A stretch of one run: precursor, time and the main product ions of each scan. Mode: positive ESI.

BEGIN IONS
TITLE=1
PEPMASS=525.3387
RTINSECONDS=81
96.0469 16
112.9885 15
120.9269 13
126.0517 16
147.0787 12
181.0967 12
195.1172 12
203.1050 12
212.1214 11
227.0664 12
238.1471 12
244.1668 51
245.1214 13
263.1408 18
265.1084 12
274.1072 13
280.0985 15
281.1470 18
283.1659 12
287.1371 14
292.1170 12
296.1605 12
302.1051 14
304.1332 12
321.1191 13
333.0585 22
341.0511 14
341.2186 100
342.2146 20
368.0391 16
386.4344 14
430.2201 12
437.2250 15
510.1966 13
522.2585 15
523.2576 16
END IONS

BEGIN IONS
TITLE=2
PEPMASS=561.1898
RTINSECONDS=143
102.0507 16
116.0754 14
125.0182 15
133.0838 18
145.0557 17
152.0698 14
162.0741 15
163.1083 15
169.1343 14
170.0456 16
172.1127 14
185.0955 16
188.0726 26
189.0817 21
190.0970 16
213.1650 16
227.0305 15
232.1329 13
244.0792 22
245.0801 15
246.1090 17
254.1505 14
275.1120 18
285.1699 15
302.1120 16
314.1292 15
330.1517 14
340.1013 35
341.0975 22
387.1803 14
453.1377 22
460.1453 23
471.2234 15
475.1758 13
489.1734 25
561.1904 100
END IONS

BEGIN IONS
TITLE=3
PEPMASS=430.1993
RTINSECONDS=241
94.9071 19
112.0948 19
116.0710 49
118.0871 22
120.0834 30
129.1015 62
141.1032 32
148.0767 20
167.0855 20
173.1292 36
183.1191 20
190.1072 22
199.1109 24
201.1261 30
204.0971 19
217.1335 37
226.1597 23
229.1128 32
244.1375 23
245.1312 40
294.1529 21
295.1431 20
308.1798 24
310.1640 22
310.2177 25
318.1528 21
320.8320 21
344.1861 31
359.7347 23
367.1704 20
380.6618 38
381.1692 61
381.6622 29
389.2174 20
407.2001 26
430.1945 100
END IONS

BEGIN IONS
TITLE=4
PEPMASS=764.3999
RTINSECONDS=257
86.0965 5
116.0539 4
120.0845 5
147.0764 6
174.8461 5
204.0863 4
212.1445 5
213.1591 4
227.1001 6
229.1490 7
230.1133 4
230.1616 4
231.1162 4
244.1286 100
245.1313 23
254.1478 4
263.1396 5
360.1896 7
361.1937 6
376.2327 4
408.1901 5
413.2038 6
464.2925 4
505.9933 4
507.2582 8
507.3199 5
508.2579 5
523.1602 4
562.2634 5
594.3071 4
604.3125 4
605.7615 4
609.3442 10
656.3206 18
657.3342 6
764.4012 4
END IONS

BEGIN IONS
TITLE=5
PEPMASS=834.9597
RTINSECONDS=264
116.0712 18
132.1042 16
147.0740 18
169.1329 22
213.1274 16
229.1528 60
231.1618 19
246.1111 17
318.1978 16
367.1970 17
421.1681 58
421.2419 17
422.1754 19
423.1700 16
439.2545 18
479.2539 23
491.1757 24
493.2327 17
552.2405 17
562.2236 17
585.3632 20
617.2977 22
624.3322 17
625.3823 24
653.3634 17
659.9348 21
689.9129 25
705.1699 21
748.4088 17
773.3136 16
785.4341 18
826.4423 17
827.4335 21
828.4341 17
833.4544 23
834.9559 100
END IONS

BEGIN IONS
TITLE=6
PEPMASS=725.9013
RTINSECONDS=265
89.9158 8
116.0708 16
157.8632 7
213.1257 15
215.1396 12
229.1542 15
230.1158 11
244.1268 8
245.1125 100
246.1152 12
247.1195 9
263.1395 9
296.1956 16
323.1690 13
356.1638 7
360.1928 13
362.2002 8
373.1651 11
395.2676 9
398.2384 11
415.3673 8
428.2195 9
473.2768 9
481.7513 7
508.2551 7
525.2550 8
525.3091 21
537.3056 7
583.3210 21
584.3267 9
606.3562 15
607.3492 11
624.3694 18
625.3755 10
723.3838 7
724.3808 7
END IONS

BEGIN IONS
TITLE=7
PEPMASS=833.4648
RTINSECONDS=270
101.0751 19
116.0701 34
136.0748 23
187.1088 18
212.1012 19
213.1537 23
215.1392 29
229.1518 31
230.1203 32
244.1236 40
245.1142 94
246.1169 35
263.1421 28
274.0890 19
292.1306 20
360.1929 100
455.2562 23
473.2775 27
473.3359 20
474.2830 24
489.2493 18
504.1886 19
520.9802 20
565.2325 22
577.4155 19
594.2976 19
644.8289 19
674.2437 21
725.4129 38
752.0345 21
760.8425 24
805.0314 20
826.6245 19
827.4392 56
828.4243 28
831.4041 21
END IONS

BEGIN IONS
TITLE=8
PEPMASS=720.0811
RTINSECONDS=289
120.0797 16
126.0561 8
132.1020 13
173.1296 11
201.1227 11
211.1467 10
226.1159 9
279.1704 19
295.1909 13
314.1885 11
325.9317 9
340.1588 10
342.1817 13
375.7139 13
376.2237 14
376.7070 8
425.2499 10
426.2459 8
453.2418 22
454.2508 10
473.2733 100
474.2770 33
475.2823 11
496.3127 9
522.2672 11
530.2837 9
537.2989 15
546.2949 15
560.9866 9
572.3459 9
588.2516 10
636.3474 16
637.3514 21
638.3514 23
653.3680 52
654.3538 13
END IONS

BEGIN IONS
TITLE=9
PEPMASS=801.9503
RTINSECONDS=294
184.1078 9
200.1353 9
215.1021 9
240.1358 10
246.2553 9
259.1347 12
264.1380 9
296.1978 9
315.1691 10
344.1806 18
360.1910 100
361.1922 25
362.1975 9
377.1391 11
395.2608 9
397.1206 10
400.1251 10
460.2630 9
463.2819 10
490.2870 10
496.3227 9
497.2531 9
507.2413 9
519.2892 10
565.8385 9
592.3422 10
624.3719 16
640.3433 10
647.0007 9
687.8035 10
709.2180 9
710.0599 12
710.3566 11
735.2936 10
771.9307 9
799.3663 9
END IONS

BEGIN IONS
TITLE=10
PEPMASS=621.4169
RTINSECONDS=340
117.0907 11
135.0033 9
157.0147 11
169.0206 13
190.9515 13
192.9400 8
235.1428 12
245.0466 9
245.0840 9
253.1189 9
259.1638 9
266.1159 9
287.9900 11
290.9290 9
304.9832 8
315.1588 14
322.0638 11
353.1354 9
362.1957 10
375.0269 9
382.8748 7
388.9943 8
412.0473 9
422.0988 11
426.1724 9
442.1980 10
448.4907 10
455.9876 9
472.7738 8
475.9908 8
477.9749 9
481.5279 11
521.1026 10
541.0112 9
551.9925 12
621.4161 100
END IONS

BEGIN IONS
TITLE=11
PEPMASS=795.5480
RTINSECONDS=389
86.0949 11
99.0807 10
118.0933 7
131.0031 13
151.0081 9
175.0333 8
175.1253 8
234.1702 11
235.1812 9
300.8459 7
342.1173 7
357.1785 7
412.9361 7
469.0864 9
503.9041 7
579.8459 9
587.9978 10
590.8260 12
621.0504 8
627.9456 11
630.2392 9
632.1171 9
633.1671 7
648.2068 7
657.9914 14
661.0341 8
675.8152 10
679.0024 7
709.0244 8
749.9714 7
773.0273 10
789.4293 7
791.6371 10
792.5218 7
793.4728 10
795.5427 100
END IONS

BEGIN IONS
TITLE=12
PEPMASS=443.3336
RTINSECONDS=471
107.0858 7
129.1010 8
135.0197 11
150.0179 8
175.0306 7
176.0815 10
189.0502 10
225.9568 11
238.9581 8
243.1402 5
251.1812 10
284.2651 6
299.1208 6
301.7119 4
311.8824 10
349.0648 6
351.1776 6
358.8033 10
371.2145 8
373.0284 7
399.2400 9
441.2797 6
441.4050 5
443.3345 100
END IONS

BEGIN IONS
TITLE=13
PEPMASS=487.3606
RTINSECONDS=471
132.0107 12
135.0012 9
158.9639 8
171.8419 9
174.9070 5
184.0733 4
237.9574 7
252.9423 7
267.2007 6
272.2415 8
273.9794 6
315.1876 6
317.9784 6
318.8616 5
322.9819 5
328.0318 8
336.8611 5
339.2332 6
348.8976 6
350.8610 5
359.2063 6
371.1648 5
371.2490 7
405.0482 4
420.2230 4
437.1760 6
451.3251 4
487.3605 100
END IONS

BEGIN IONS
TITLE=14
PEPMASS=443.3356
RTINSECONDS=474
109.1053 8
115.0373 7
117.0223 8
118.9766 4
121.1001 7
144.8553 7
149.0240 6
175.0353 10
183.1040 8
189.0261 4
197.9935 7
213.0005 7
240.8430 5
245.1379 8
270.8924 5
279.0907 5
283.1537 8
283.2549 17
330.2108 7
359.9950 7
393.0330 7
441.7987 9
443.3369 100
END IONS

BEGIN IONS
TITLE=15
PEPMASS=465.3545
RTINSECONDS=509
67.0330 8
89.0582 5
119.0912 12
133.0633 8
135.0049 8
163.1440 7
193.1225 9
218.0046 6
225.0432 7
257.0403 6
258.1091 8
311.2913 18
315.2121 6
328.3160 8
332.0692 8
349.1128 6
353.2201 8
355.0773 7
356.0894 9
368.3469 7
377.2172 6
405.2120 6
408.3152 8
419.1801 11
447.2880 6
461.2314 7
463.3428 6
463.8479 6
465.3540 100
END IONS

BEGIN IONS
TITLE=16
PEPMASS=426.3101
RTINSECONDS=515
84.0852 48
86.8897 34
95.0891 43
109.1049 59
111.0907 48
112.0734 50
123.1207 45
129.1111 51
135.1281 42
137.1344 46
157.1618 40
169.9680 36
181.0835 45
183.0093 43
188.8779 42
195.0444 44
211.2077 33
217.0809 50
219.9047 53
242.8486 52
252.9832 53
266.0685 63
270.9341 39
280.7328 43
299.2598 100
301.1153 37
301.1432 82
301.2594 74
311.1207 48
324.3192 43
325.3510 48
327.0744 35
327.2852 43
369.1602 38
402.1205 44
423.3090 38
END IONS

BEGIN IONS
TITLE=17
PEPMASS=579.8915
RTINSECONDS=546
87.0443 100
90.0668 47
101.0575 55
135.1170 32
168.0380 36
177.0593 54
184.9053 32
200.1194 43
207.1144 36
208.8862 61
219.1220 63
236.7390 43
253.8828 56
258.1641 61
275.1461 48
301.2052 41
316.1987 72
322.8290 47
325.8004 40
341.1810 46
364.2811 53
369.3983 57
373.1688 36
383.2927 55
384.2000 49
384.7730 51
406.3505 48
409.2770 51
417.2523 43
417.7702 34
424.2311 32
521.3771 36
533.0759 32
533.3315 39
575.6088 32
577.3575 55
END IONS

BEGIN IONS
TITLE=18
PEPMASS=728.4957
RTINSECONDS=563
87.0418 7
90.9725 7
117.0886 6
118.0845 6
134.0903 8
157.1036 7
164.0085 8
175.1304 16
186.1259 7
194.9941 6
215.1492 8
323.1425 7
332.2213 6
379.6651 8
394.3137 7
404.7439 6
429.2686 6
487.6989 7
501.0604 6
507.3454 6
537.4850 13
551.4561 6
583.7099 9
611.8348 7
622.8096 7
649.8115 6
677.2829 6
677.5054 6
679.4679 7
684.1395 7
685.4359 100
685.5427 10
685.6014 8
686.4393 75
687.4390 29
726.4616 10
END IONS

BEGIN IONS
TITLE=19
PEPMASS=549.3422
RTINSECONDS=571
109.0989 46
134.9990 43
137.0555 42
139.0733 50
167.0668 100
183.0646 44
185.0774 60
203.0913 49
205.0507 50
213.1132 48
242.8242 36
253.9932 37
265.0637 43
288.1289 48
292.2434 63
298.3477 50
314.2038 36
319.1884 46
361.3874 38
379.2047 83
399.2878 43
430.2541 50
434.2549 73
437.2327 38
439.2000 48
439.2310 37
462.2998 38
479.3590 37
482.2840 46
490.3062 39
491.3037 54
493.2555 47
495.2929 38
496.5634 39
547.4261 39
547.4659 39
END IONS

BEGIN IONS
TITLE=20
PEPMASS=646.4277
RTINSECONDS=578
86.1039 9
107.9700 9
117.0885 13
132.1051 12
148.9288 9
183.2082 17
196.1063 11
205.0891 15
234.1517 9
241.1065 11
242.2788 9
244.2911 10
271.1106 9
280.1537 19
291.2140 9
310.1255 10
323.1529 11
337.1778 11
347.1414 12
403.2015 17
403.2492 9
422.1684 13
460.2922 14
474.2888 15
494.3323 9
515.3141 10
529.2025 10
532.2972 9
535.4218 10
568.4700 10
586.4160 19
587.3894 11
642.9223 15
643.4315 9
644.4757 10
646.4280 100
END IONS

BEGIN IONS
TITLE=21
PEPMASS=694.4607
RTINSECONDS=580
96.0918 18
109.1050 14
110.9462 14
123.0413 20
182.8991 16
184.8858 14
211.1010 35
212.0984 15
233.1822 15
239.2409 15
329.2368 14
330.9869 15
341.1873 16
346.7803 15
366.6628 23
413.2952 24
437.0758 15
437.2084 34
463.3042 17
483.3561 16
505.3499 36
506.3583 16
550.5000 14
551.3160 16
551.5009 61
552.5062 41
552.5739 17
553.5021 16
563.3960 15
645.3394 14
658.0568 16
673.4544 16
691.4380 20
691.4772 29
692.4482 24
694.4591 100
END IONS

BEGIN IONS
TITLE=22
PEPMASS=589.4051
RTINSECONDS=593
50.0505 6
69.1027 6
146.9029 7
185.8711 7
197.0709 9
197.1217 9
198.2084 8
199.1305 100
200.1357 17
206.1422 8
233.1610 6
234.9767 8
282.8252 8
288.9661 7
298.3132 7
310.3078 9
310.3534 7
311.1769 6
330.2388 7
351.0023 7
355.1972 9
378.2140 8
404.7400 6
413.2691 12
415.1807 7
416.2670 7
416.8269 6
417.2003 8
448.3608 8
459.3172 16
474.3577 8
497.2941 6
529.4180 7
544.4482 6
587.3755 9
587.5388 16
END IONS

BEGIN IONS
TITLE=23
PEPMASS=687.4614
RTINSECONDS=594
87.0452 56
113.1305 17
117.0946 34
132.1044 21
157.1232 21
159.8626 21
184.8916 21
190.9034 16
203.1291 29
206.1340 16
215.1416 19
229.1397 19
234.1794 15
242.2841 23
244.1612 17
265.1835 23
291.2155 21
295.1461 21
297.1954 21
297.2399 16
319.2081 16
341.2025 19
380.2431 21
389.2660 19
409.7310 19
413.2687 25
417.2372 20
447.2887 21
474.2632 16
493.3793 19
532.3502 16
533.3459 17
549.4762 40
589.7395 17
684.4891 19
685.4332 100
END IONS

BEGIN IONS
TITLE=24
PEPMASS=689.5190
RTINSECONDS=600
87.0421 11
133.0821 8
233.1678 7
239.2384 11
256.1495 7
257.2547 9
259.2705 13
277.2816 9
282.2797 9
304.1866 9
319.2601 12
327.2302 9
329.2290 9
357.9235 8
369.7958 7
384.2001 9
386.2837 7
389.0000 8
422.1864 9
446.3356 7
447.8109 8
489.2646 7
523.2627 8
544.6308 8
550.4832 12
551.5077 25
552.5037 10
610.4765 10
611.5417 9
654.0417 8
686.3719 8
686.4370 14
686.7753 9
687.2547 8
687.4800 14
689.5182 100
END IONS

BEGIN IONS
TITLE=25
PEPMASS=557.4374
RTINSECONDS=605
86.0985 12
162.0545 10
175.0936 9
182.9421 10
184.8882 10
186.1612 9
210.0479 12
219.1743 11
233.1489 9
237.1024 11
271.0945 9
284.8111 9
284.8681 14
301.1490 11
311.2961 9
329.1306 9
329.9967 11
375.0081 9
384.8928 14
389.3124 12
423.1864 11
476.1562 10
485.3442 11
488.8541 13
511.3878 9
521.6389 12
523.2701 11
531.2583 9
537.8307 9
541.3309 9
554.8973 10
555.3364 11
555.4345 9
555.4661 12
555.5297 9
557.4380 100
END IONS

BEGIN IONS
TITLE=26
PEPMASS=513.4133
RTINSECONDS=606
81.9713 9
107.9681 5
109.0242 6
110.0332 8
111.9747 9
171.0091 6
176.0658 6
184.8883 8
185.8848 6
191.8981 7
194.0549 6
223.7630 6
239.1515 5
256.2654 8
267.1781 9
283.2569 6
283.2837 6
284.2840 5
285.2511 6
287.2995 6
323.1607 9
344.1500 5
353.2408 7
360.0207 7
371.1649 5
371.2377 8
372.2381 6
389.1717 6
401.0495 7
401.2366 9
409.3206 6
424.5047 7
429.3062 8
473.2548 6
505.8694 6
513.4108 100
END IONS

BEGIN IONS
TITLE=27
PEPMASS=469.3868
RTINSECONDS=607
175.0359 10
175.1280 9
184.8902 11
186.8972 6
198.9650 6
214.8639 9
229.1566 9
240.1551 7
285.2343 4
286.3400 11
298.0424 9
299.1725 8
310.2171 6
313.1089 9
327.2331 9
357.0733 7
362.3593 10
383.2414 6
386.9865 6
425.2997 7
449.8400 6
450.4009 10
462.3682 5
466.3478 8
466.5461 5
467.2181 7
467.2885 6
467.4432 8
467.6710 9
467.8172 10
469.3860 100
END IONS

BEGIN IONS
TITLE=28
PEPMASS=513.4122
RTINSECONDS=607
57.0047 6
89.0601 3
95.0889 4
140.9671 5
151.0739 5
176.0629 6
177.0720 5
190.8996 4
241.0460 5
251.1306 4
256.2656 9
257.2634 5
274.2739 8
275.9702 4
276.1090 6
283.2635 8
284.2646 6
285.1132 5
286.0773 4
289.1892 4
290.8752 3
324.9568 5
348.1552 5
354.8114 6
365.3736 3
379.0572 5
381.8024 5
405.2721 3
469.2280 4
469.3121 5
469.3529 4
470.3224 4
511.3384 5
511.3923 3
513.4101 100
END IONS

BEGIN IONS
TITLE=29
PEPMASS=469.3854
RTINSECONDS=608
124.1486 4
130.0921 4
159.1218 3
172.0425 3
184.8887 3
199.1218 3
225.1118 4
253.1509 4
255.2463 3
257.1487 3
262.1875 4
263.1960 4
268.3260 4
295.9077 3
308.8039 4
318.9502 3
340.1600 3
340.2773 3
341.2020 3
349.9714 6
352.1317 4
393.2605 3
405.7124 4
431.3305 4
435.7304 3
453.3627 3
460.1902 4
464.1819 3
466.4590 3
467.1161 4
467.2708 3
467.4081 3
467.5286 3
469.3852 100
END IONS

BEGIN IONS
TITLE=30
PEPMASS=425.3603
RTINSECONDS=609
91.0540 8
107.9659 8
123.1229 11
163.0526 11
184.8831 19
187.0056 7
189.0200 6
211.0112 15
212.9852 8
216.0336 8
225.0581 11
253.1919 8
273.0323 10
283.0992 10
297.2188 7
309.2720 9
357.1479 6
366.4229 8
371.1567 9
376.0481 6
382.4007 6
382.9879 9
385.1735 6
386.1651 7
423.2353 7
425.3607 100
END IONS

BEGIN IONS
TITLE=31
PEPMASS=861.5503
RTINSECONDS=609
200.1216 19
201.0394 15
203.1221 19
205.1187 13
219.1772 15
233.1822 13
284.8110 15
301.2039 15
302.2159 13
373.0011 13
415.1768 100
416.1851 21
471.2375 60
472.2386 26
527.2990 96
528.3087 30
544.6707 14
546.3328 16
559.5240 16
581.2379 23
581.3248 13
582.2359 13
583.3638 21
584.3583 17
619.2968 16
619.3661 15
637.2936 35
638.3105 18
638.3489 17
669.2824 16
676.3698 16
693.3594 24
798.4688 15
843.1503 13
859.5557 19
861.5468 17
END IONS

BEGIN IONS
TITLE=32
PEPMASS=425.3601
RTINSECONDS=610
93.0739 9
120.0868 11
131.9511 5
141.1039 8
151.0787 9
155.0976 8
171.1986 7
176.0575 6
184.8803 9
188.8914 10
217.0398 8
242.7339 8
247.2799 4
276.2013 7
283.1092 7
308.9678 9
311.0855 5
325.3343 10
330.8782 5
344.1863 7
357.1440 9
367.2071 4
371.1560 5
385.2397 7
401.6541 7
422.4585 4
422.8427 4
423.2106 7
423.3359 9
425.3599 100
END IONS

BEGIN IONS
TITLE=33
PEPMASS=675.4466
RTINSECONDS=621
87.0472 18
97.0645 15
107.9637 14
157.1194 24
177.1204 17
186.1242 31
191.9003 13
207.1391 14
209.1134 16
215.1562 16
233.1807 26
235.1530 16
242.8482 17
261.1901 15
262.2224 17
284.8106 21
291.2171 15
293.2002 16
312.0150 14
322.2134 20
339.1408 16
357.3014 15
379.0178 16
385.2899 13
405.9398 16
441.3036 14
443.2989 21
446.8038 18
535.7893 14
590.4811 14
591.4911 15
632.4551 13
632.6400 13
649.4353 13
673.4885 22
675.4468 100
END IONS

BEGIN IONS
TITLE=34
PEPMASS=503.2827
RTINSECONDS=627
112.9571 13
140.0435 19
152.9441 15
162.0314 13
164.1105 13
176.0618 15
191.0316 20
226.9500 18
252.8696 15
255.0047 15
281.0396 16
286.1750 12
286.8043 17
288.9731 17
303.2296 13
308.3222 11
320.8562 12
361.1152 20
369.2256 12
375.3241 12
379.1543 14
393.2253 13
416.6851 11
439.1901 14
441.3674 18
457.2831 13
458.2761 14
458.3565 14
465.3051 12
483.2753 16
484.7273 13
501.2933 14
501.3396 15
501.4214 20
501.4570 13
503.2787 100
END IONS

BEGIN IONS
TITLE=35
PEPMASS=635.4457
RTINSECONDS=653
95.0886 10
125.0936 13
158.1249 15
162.9940 14
169.0462 10
176.0598 13
198.9754 15
209.1063 10
242.2815 10
244.8441 10
251.1394 12
251.9813 11
306.8812 10
311.3234 10
314.0512 10
322.9630 13
331.2031 10
338.9466 9
344.7649 11
395.8458 11
439.3052 10
441.4704 9
460.9356 10
467.2008 11
468.2025 12
487.3509 10
501.3217 10
503.4025 10
524.3271 10
551.6368 11
592.3759 10
620.4735 12
633.3448 9
633.4337 29
633.5750 9
635.4468 100
END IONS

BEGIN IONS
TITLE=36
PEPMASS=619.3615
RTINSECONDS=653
80.9519 11
82.9422 9
132.1016 16
158.9612 9
162.0511 13
172.0081 10
202.9206 13
210.0848 10
216.9223 11
226.9510 15
229.0414 13
255.0325 9
322.9844 11
353.1872 10
378.3908 9
385.0673 12
389.0761 10
432.4242 8
453.3827 10
481.2655 11
507.3038 9
517.8035 10
546.4478 11
553.4733 9
555.4533 9
559.5180 8
560.5154 12
570.3427 14
573.3640 20
615.5020 11
617.0121 12
617.3232 9
617.4023 10
617.4615 19
617.5179 10
619.3615 100
END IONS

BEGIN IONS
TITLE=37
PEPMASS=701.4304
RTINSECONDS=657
94.9418 7
105.0672 6
145.0873 8
157.1198 6
158.9610 6
160.9680 7
175.9551 9
212.0439 7
216.9262 11
226.9515 10
229.1388 6
230.9811 8
244.1707 9
317.9646 6
354.8008 6
371.2265 7
408.7580 6
437.2804 5
464.8083 6
466.8077 10
515.3480 7
516.2916 6
519.3314 7
533.3232 6
539.8391 6
589.3922 6
589.5273 6
591.3823 5
595.5325 8
616.5854 7
633.4427 6
640.1850 8
698.4357 8
698.9425 9
699.3713 6
701.4333 100
END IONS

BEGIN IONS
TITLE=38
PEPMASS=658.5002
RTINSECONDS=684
94.9202 8
117.0906 9
131.0346 8
133.0654 9
134.0187 11
161.0607 7
162.0512 8
165.0662 9
176.0596 8
184.9856 9
197.0817 9
216.9248 9
218.9180 8
225.0756 15
226.9533 14
228.8669 10
243.0838 9
255.1533 10
275.0195 7
341.8076 9
370.2340 9
371.1562 11
401.3430 8
405.2433 8
436.2568 9
443.1849 9
445.8253 8
465.3596 12
492.1377 8
544.3604 20
545.3636 8
546.3715 15
549.3442 7
602.4683 7
656.4859 37
658.4977 100
END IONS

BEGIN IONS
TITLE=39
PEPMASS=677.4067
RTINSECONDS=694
87.0435 13
149.1228 12
164.0540 13
176.0664 16
181.0778 17
190.0405 19
216.9187 19
225.9742 13
226.9494 14
243.9430 14
255.1660 16
295.9140 13
305.0107 16
308.9535 12
310.8783 15
371.1599 12
372.9698 13
373.2309 14
404.1994 15
439.7848 12
453.2814 15
454.9759 12
472.9377 12
504.0274 13
508.9935 12
525.9418 12
551.3150 15
569.1905 12
575.2054 12
577.5200 15
616.3855 12
631.3948 20
652.4327 16
674.5992 14
675.4756 25
677.4097 100
END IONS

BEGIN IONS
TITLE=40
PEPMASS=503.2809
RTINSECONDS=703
154.9841 8
162.0542 10
183.0661 8
193.1172 12
213.1162 12
258.1445 12
259.1100 9
265.1640 10
268.9552 9
298.2655 11
306.8929 12
341.2061 12
353.2371 10
357.1898 7
378.2376 7
399.2356 9
401.2128 6
415.2460 14
417.3795 8
457.2803 17
458.2656 8
459.2765 5
459.3298 8
469.2759 9
495.3062 14
500.0293 12
501.3553 13
503.2858 100
END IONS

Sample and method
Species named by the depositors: Homo sapiens
Acquired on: maXis
Preparation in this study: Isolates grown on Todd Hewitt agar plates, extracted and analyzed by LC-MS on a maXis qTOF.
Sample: medium: Todd Hewitt agar; material: clinical isolate from cystic fibrosis patient
Project: CF Strains Todd Hewitt Agar
Accession: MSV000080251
